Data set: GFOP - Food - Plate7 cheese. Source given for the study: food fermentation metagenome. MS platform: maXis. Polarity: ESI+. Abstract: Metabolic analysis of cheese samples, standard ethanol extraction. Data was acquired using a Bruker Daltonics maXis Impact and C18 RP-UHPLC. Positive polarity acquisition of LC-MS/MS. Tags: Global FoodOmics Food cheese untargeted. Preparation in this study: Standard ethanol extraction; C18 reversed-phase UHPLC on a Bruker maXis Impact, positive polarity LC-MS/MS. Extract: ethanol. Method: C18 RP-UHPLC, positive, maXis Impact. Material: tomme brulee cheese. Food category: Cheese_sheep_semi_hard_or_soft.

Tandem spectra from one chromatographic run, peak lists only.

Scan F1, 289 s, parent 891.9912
strong (>30%): 136.074 181.095 292.126 342.235 421.167 681.410 891.992
medium (5-30%): 169.132 197.127 211.142 293.129 422.170 681.912 730.367

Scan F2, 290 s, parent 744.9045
strong (>30%): 169.132 229.152 338.130 409.204 437.197
medium (5-30%): 197.127 230.155 339.134 410.208 438.203 550.280 624.872 625.370 686.390

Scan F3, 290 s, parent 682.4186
strong (>30%): 86.095 183.147 185.163 211.143 213.157 231.167 404.722 461.264 510.797
medium (5-30%): 169.131 462.270 511.298 567.337 567.835

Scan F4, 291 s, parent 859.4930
strong (>30%): 169.132 230.111 258.105 730.944 731.446 850.487 850.990 859.493
medium (5-30%): 197.127 231.168 437.202 441.302 731.948 851.489

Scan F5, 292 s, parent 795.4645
strong (>30%): 231.168 280.162 441.302 795.463
medium (5-30%): 183.147 199.105 209.090 211.142 227.100 308.158 326.167 393.244 439.250 680.384

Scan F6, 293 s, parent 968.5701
strong (>30%): 473.271 968.570
medium (5-30%): 298.173 397.240 398.242 468.314 474.274 496.307 497.310 572.338
weak (<5%): 296.195 376.219 475.277 478.297

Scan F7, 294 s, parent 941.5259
strong (>30%): 292.126 421.167 941.525
medium (5-30%): 136.074 181.095 441.302 617.285 730.369 730.944 731.445 825.944 826.446 882.485 882.986

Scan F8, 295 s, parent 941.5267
strong (>30%): 136.074 292.127 421.168 941.527
medium (5-30%): 169.132 181.096 197.127 231.169 422.171 441.303 730.369 730.946 731.445 825.944

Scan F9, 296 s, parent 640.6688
strong (>30%): 136.074 181.095
medium (5-30%): 86.096 119.049 137.078 147.042 169.132 275.099 292.126
weak (<5%): 70.065 197.125 202.080 421.167 595.816

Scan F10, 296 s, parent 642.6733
strong (>30%): 136.074
medium (5-30%): 86.094 137.079 147.044 169.129 181.094 202.085 230.112 231.167 264.134 275.095 292.126 293.132
weak (<5%): 70.064

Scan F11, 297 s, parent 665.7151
strong (>30%): 136.074 622.023
medium (5-30%): 86.096 169.130 197.127 230.113 231.170 249.157 258.107 277.150 292.124 405.213 534.254 623.023

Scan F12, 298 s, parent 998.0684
strong (>30%): 258.107 405.210 441.303 534.250 998.066
medium (5-30%): 101.070 136.075 249.159 277.152 421.168 535.252 730.942 731.448 843.454

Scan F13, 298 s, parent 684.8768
strong (>30%): 150.057 171.148 199.143 227.100 342.178 455.261 489.233 583.319
medium (5-30%): 86.096 199.107 263.141 298.210 340.184 584.321

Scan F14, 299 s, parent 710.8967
strong (>30%): 199.105 227.100 326.171 491.246 686.428
medium (5-30%): 120.079 171.147 228.103 245.127 253.165 265.152 343.721 615.395 687.431

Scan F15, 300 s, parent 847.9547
strong (>30%): 227.101 296.195 340.184 489.233 525.298 583.319 606.355 624.366 625.368
medium (5-30%): 199.106 263.140 395.262 490.236 584.322

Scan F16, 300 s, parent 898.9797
strong (>30%): 227.101 230.112 296.195 331.157 340.184 489.234 583.319 626.345 707.401 725.412 726.417
medium (5-30%): 263.141 395.263 584.322

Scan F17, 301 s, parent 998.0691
strong (>30%): 249.156 258.107 277.153 405.212 441.303 534.250 998.069
medium (5-30%): 136.074 292.127 421.166 730.371 731.450 843.458 882.481

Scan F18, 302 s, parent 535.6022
strong (>30%): 169.132 171.112 171.149 197.127 199.143 424.183 509.251 523.250
medium (5-30%): 70.065 199.106 445.738 501.924 502.255 523.751

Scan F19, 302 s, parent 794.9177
strong (>30%): 199.107 227.101 298.174 340.184 397.242 489.233 496.309 583.319 794.918
medium (5-30%): 197.127 263.140 296.194 398.245 490.237

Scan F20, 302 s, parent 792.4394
strong (>30%): 199.106 227.101 298.174 340.184 397.241 489.234 496.308 583.319
medium (5-30%): 197.127 263.140 296.194 369.247 490.237 497.312

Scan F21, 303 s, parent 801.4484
strong (>30%): 169.132 183.147 338.132 342.236 409.205 437.200
medium (5-30%): 197.127 211.143 339.135 343.240 438.203 550.282 607.305 681.413

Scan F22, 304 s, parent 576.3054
strong (>30%): 120.080 166.085 199.106 217.132 219.147 227.102 245.127 247.142 346.212
medium (5-30%): 265.151 326.169 417.247 471.221 514.299

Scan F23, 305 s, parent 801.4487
strong (>30%): 169.132 183.147 211.143 338.132 342.236 409.206 437.199
medium (5-30%): 70.066 197.127 339.137 343.242 438.204 550.280 681.409

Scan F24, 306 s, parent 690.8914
strong (>30%): 136.074 249.158 277.153
medium (5-30%): 137.077 226.153 250.164 278.159 288.197 334.172 342.180 401.283 469.241 642.428 690.894

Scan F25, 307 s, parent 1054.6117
strong (>30%): 136.075 227.175 292.126 421.170 441.304 647.334 648.341 1054.608
medium (5-30%): 199.178 341.180 390.236 518.294 534.252 619.340

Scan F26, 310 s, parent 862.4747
strong (>30%): 437.199 862.475
medium (5-30%): 169.132 183.148 211.142 231.169 324.228 338.132 409.205 438.199 441.304 550.285 736.405 812.445

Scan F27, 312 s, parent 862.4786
strong (>30%): 437.197 862.479
medium (5-30%): 86.096 120.083 169.130 183.149 197.127 211.141 231.167 338.134 409.204 438.205 441.306 550.279

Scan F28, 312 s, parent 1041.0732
strong (>30%): 229.153
medium (5-30%): 183.145 230.158 244.128 245.113 340.158 342.235 453.243 613.329 738.895 794.472 869.956 870.466 875.464

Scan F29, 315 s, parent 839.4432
strong (>30%): 381.211 409.206 508.273 583.320 607.340
medium (5-30%): 169.133 227.101 310.138 410.208 455.262 480.279 489.234 509.276 584.322

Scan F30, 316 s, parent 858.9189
strong (>30%): 858.917
medium (5-30%): 169.132 310.137 381.210 409.205 410.208 480.276 508.273 509.277 555.251 607.337 713.353 727.350 727.849

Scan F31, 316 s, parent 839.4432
strong (>30%): 169.132 310.138 381.211 409.206 508.273 583.320 607.341
medium (5-30%): 227.102 410.208 455.263 480.279 489.233 509.277 584.322

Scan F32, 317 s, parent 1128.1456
strong (>30%): 261.159 374.241 794.402 1128.146
medium (5-30%): 233.163 292.127 375.245 405.210 421.170 441.304 537.303 665.360 795.407 1094.665

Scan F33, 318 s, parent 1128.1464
strong (>30%): 261.158 374.242 794.403 1128.147
medium (5-30%): 233.164 292.128 375.244 405.211 421.171 441.305 534.252 537.304 665.360 795.406

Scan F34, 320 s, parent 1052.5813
strong (>30%): 227.101 326.169 491.247 492.251 735.367 806.399
medium (5-30%): 199.107 245.128 265.155 327.172 471.221 570.286 736.369 807.407

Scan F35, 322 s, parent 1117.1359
strong (>30%): 227.102 340.184 489.234 490.236 583.322 1071.547 1072.551
medium (5-30%): 263.140 455.264 541.296 584.328 767.461 809.414 1073.552

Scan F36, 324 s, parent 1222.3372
strong (>30%): 244.164 583.320 698.381 726.895 727.394 727.896
medium (5-30%): 197.128 227.103 296.196 395.263 455.261 584.332 699.386 1142.266

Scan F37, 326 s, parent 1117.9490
strong (>30%): 227.101 340.184 489.235 583.321 584.327
medium (5-30%): 296.194 312.194 455.260 490.238 541.297 943.512 944.027 1071.556 1072.550

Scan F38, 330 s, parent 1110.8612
strong (>30%): 244.165 300.192 340.161 726.898 727.397 727.900
medium (5-30%): 197.127 201.123 296.196 463.251 541.298 728.404 935.556 936.552

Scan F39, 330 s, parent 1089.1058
strong (>30%): 726.902 727.399 727.897
medium (5-30%): 197.128 244.164 296.195 340.162 453.241 541.299 870.460 926.505 927.003 935.555 988.551

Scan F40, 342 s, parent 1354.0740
strong (>30%): 340.184 489.236 583.325 1071.551
medium (5-30%): 199.105 227.102 300.192 455.263 490.240 491.234 541.306 584.325 1072.558 1075.595

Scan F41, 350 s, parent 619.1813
strong (>30%): 477.988 540.006 558.015
medium (5-30%): 289.942 331.953 351.962 393.970 413.981 415.972 455.987 475.993 541.005
weak (<5%): 457.981 478.982

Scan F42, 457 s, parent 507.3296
strong (>30%): 507.329
weak (<5%): 507.249

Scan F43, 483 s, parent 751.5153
strong (>30%): 751.517
weak (<5%): 205.103 291.232

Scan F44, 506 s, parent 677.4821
strong (>30%): 677.482
medium (5-30%): 577.525
weak (<5%): 133.087 578.523

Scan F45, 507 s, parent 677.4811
strong (>30%): 677.484
medium (5-30%): 577.518 578.521

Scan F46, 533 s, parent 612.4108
strong (>30%): 612.414
medium (5-30%): 447.291
weak (<5%): 117.101

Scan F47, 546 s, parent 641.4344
strong (>30%): 641.434
weak (<5%): 505.339

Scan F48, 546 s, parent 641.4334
strong (>30%): 641.434

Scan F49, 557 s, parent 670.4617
strong (>30%): 670.456
medium (5-30%): 282.278 575.508 668.414

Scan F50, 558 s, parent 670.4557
strong (>30%): 670.456
medium (5-30%): 300.291
weak (<5%): 575.501

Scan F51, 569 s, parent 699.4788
strong (>30%): 603.535 699.477
medium (5-30%): 265.252 339.292 600.492 601.518 602.516 604.541 605.550 697.471
weak (<5%): 121.097 577.530 578.520 599.499

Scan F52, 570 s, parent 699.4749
strong (>30%): 603.535 699.476
medium (5-30%): 149.131 265.253 339.290 577.522 599.501 600.503 604.536 605.551
weak (<5%): 95.087 602.512

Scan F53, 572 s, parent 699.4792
strong (>30%): 603.535 699.475
medium (5-30%): 265.249 339.296 604.538
weak (<5%): 95.085 155.011 419.258 563.382 577.508 599.503 605.547

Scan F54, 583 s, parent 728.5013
strong (>30%): 728.495
medium (5-30%): 184.077 605.551
weak (<5%): 186.126 389.246 627.537 631.581 632.588

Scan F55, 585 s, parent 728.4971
strong (>30%): 728.499
medium (5-30%): 184.076 265.254 605.548 606.549 621.421 627.536 631.574 632.563 725.508
weak (<5%): 186.124 266.250 393.305

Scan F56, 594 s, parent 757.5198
strong (>30%): 184.074 757.519
medium (5-30%): 755.450
weak (<5%): 175.133 185.074 389.252 447.296 505.322 563.386 621.424

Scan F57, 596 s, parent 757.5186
strong (>30%): 184.073 757.517
weak (<5%): 117.090 124.998 185.079 389.255 447.286 505.334 563.373 679.459 755.462

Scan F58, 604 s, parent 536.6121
strong (>30%): 536.612
medium (5-30%): 282.279
weak (<5%): 283.280 426.798

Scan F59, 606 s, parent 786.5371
strong (>30%): 184.074 786.539
medium (5-30%): 185.077
weak (<5%): 175.135 563.386 603.534 621.423 647.598

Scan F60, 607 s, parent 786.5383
strong (>30%): 184.074 786.538
medium (5-30%): 185.078
weak (<5%): 186.126 389.253 647.593

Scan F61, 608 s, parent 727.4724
strong (>30%): 727.472
medium (5-30%): 120.967 184.075 604.537 605.545 626.531 627.533 631.568 632.579 724.498 725.506
weak (<5%): 591.369 606.551

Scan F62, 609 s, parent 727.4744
strong (>30%): 727.472
medium (5-30%): 120.969 135.116 265.253 604.530 605.549 606.558 626.530 627.529 631.557
weak (<5%): 417.248 704.472 724.504 725.508

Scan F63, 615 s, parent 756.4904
strong (>30%): 184.075 756.491
medium (5-30%): 185.075 284.814 733.485 733.994

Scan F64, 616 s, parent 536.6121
strong (>30%): 536.614
medium (5-30%): 282.279 426.798
weak (<5%): 299.308

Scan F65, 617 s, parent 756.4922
strong (>30%): 184.073 756.490
medium (5-30%): 200.124 733.480
weak (<5%): 115.076 475.288 533.330 591.385 649.403 733.999

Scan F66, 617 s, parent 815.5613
strong (>30%): 184.074 815.558
medium (5-30%): 633.581 634.588
weak (<5%): 117.091 337.102 447.295 505.338 621.414 673.609 674.616 679.463

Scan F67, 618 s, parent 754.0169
strong (>30%): 148.996 184.073 203.131 631.572 632.572

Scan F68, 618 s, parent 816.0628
strong (>30%): 184.073 816.061
medium (5-30%): 633.586 814.549
weak (<5%): 117.091 185.075 447.302 505.337 563.373 631.565 634.591 673.615 679.457

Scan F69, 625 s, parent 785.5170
strong (>30%): 184.074 785.514
weak (<5%): 185.076 200.121 591.375 647.629 687.629 707.446

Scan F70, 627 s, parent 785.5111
strong (>30%): 184.074 785.513
medium (5-30%): 185.078
weak (<5%): 87.049 190.898 284.809 341.190 475.286 533.318 591.377 649.408 762.513

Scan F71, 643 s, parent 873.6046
strong (>30%): 873.604
medium (5-30%): 184.074
weak (<5%): 117.091 175.131 186.127 206.139 389.255 447.291 505.335 506.340 563.377 621.422 679.463 795.564

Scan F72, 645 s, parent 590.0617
strong (>30%): 590.063
medium (5-30%): 587.551
weak (<5%): 559.013

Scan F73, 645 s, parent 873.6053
strong (>30%): 873.602
weak (<5%): 117.091 184.074 186.124 389.248 447.296 505.348 563.383 564.381 679.454 737.498 795.550 854.571 870.708

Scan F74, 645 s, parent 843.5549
strong (>30%): 843.557
medium (5-30%): 200.122 417.247
weak (<5%): 87.046 184.071 316.199 533.331 591.375 650.399 675.552 707.458 823.550 841.076

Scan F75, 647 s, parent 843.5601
strong (>30%): 843.554
medium (5-30%): 533.329
weak (<5%): 184.073 417.247 475.287 591.368 650.422 675.546 707.458 765.496 820.540 821.059 823.541 841.584

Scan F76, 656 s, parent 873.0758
strong (>30%): 873.078
medium (5-30%): 475.293
weak (<5%): 87.043 206.143 359.205 533.331 591.378 649.409 650.413 707.466 765.494 766.487 823.539 870.594

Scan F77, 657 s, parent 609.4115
strong (>30%): 609.412
medium (5-30%): 505.333
weak (<5%): 447.287

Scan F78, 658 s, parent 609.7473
strong (>30%): 609.744
medium (5-30%): 447.287
weak (<5%): 308.294 351.216 389.247 505.335 506.340 607.548

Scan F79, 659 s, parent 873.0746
strong (>30%): 873.079
medium (5-30%): 475.284
weak (<5%): 184.070 649.414 765.488

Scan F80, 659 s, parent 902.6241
strong (>30%): 902.622
weak (<5%): 157.105 447.285 505.328 563.393 621.416 679.463 737.493 795.544

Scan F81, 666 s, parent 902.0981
strong (>30%): 902.097
weak (<5%): 87.042 200.121 417.248 475.291 533.330 591.372 649.420 707.460 765.503 823.528 882.569 899.620 900.134

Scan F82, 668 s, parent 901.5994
strong (>30%): 901.599
medium (5-30%): 649.407
weak (<5%): 99.082 200.120 203.126 417.247 475.291 533.324 591.375 707.462 765.497 823.529 881.577 899.622

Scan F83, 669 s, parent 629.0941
strong (>30%): 629.094
weak (<5%): 157.103 627.594

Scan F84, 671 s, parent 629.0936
strong (>30%): 629.094
weak (<5%): 389.254 447.297 467.809 505.336 586.535

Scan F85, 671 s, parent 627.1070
strong (>30%): 624.033
medium (5-30%): 380.746 389.250 390.259 409.269 438.282 542.002 621.417 623.039 623.875 624.372 625.031 625.312 625.395

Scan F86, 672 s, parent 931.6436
strong (>30%): 931.641
weak (<5%): 117.092 215.144 447.289 622.417 679.459

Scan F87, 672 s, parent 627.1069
strong (>30%): 624.031
medium (5-30%): 99.079 175.132 389.255 409.267 447.293 467.310 505.340 542.015 563.386 621.422 623.025 624.385 625.038

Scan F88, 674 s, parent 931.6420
strong (>30%): 931.638
weak (<5%): 117.093 475.283 533.336 534.332 591.371 621.415 649.414 707.458 765.499 795.540 853.596 929.144

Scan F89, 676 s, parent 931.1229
strong (>30%): 931.119
medium (5-30%): 417.246 591.377
weak (<5%): 87.044 157.121 175.131 200.121 475.285 533.332 649.416 707.446 823.534 928.656 929.160

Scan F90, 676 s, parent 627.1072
strong (>30%): 624.035
medium (5-30%): 447.294 467.319 478.995 525.342 542.005 613.077 623.036 624.368 625.037 625.310 625.399

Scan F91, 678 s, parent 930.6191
strong (>30%): 930.617
weak (<5%): 117.090 157.121 200.121 229.142 287.188 359.198 475.290 591.365 649.414 765.496 823.542 928.140 928.633
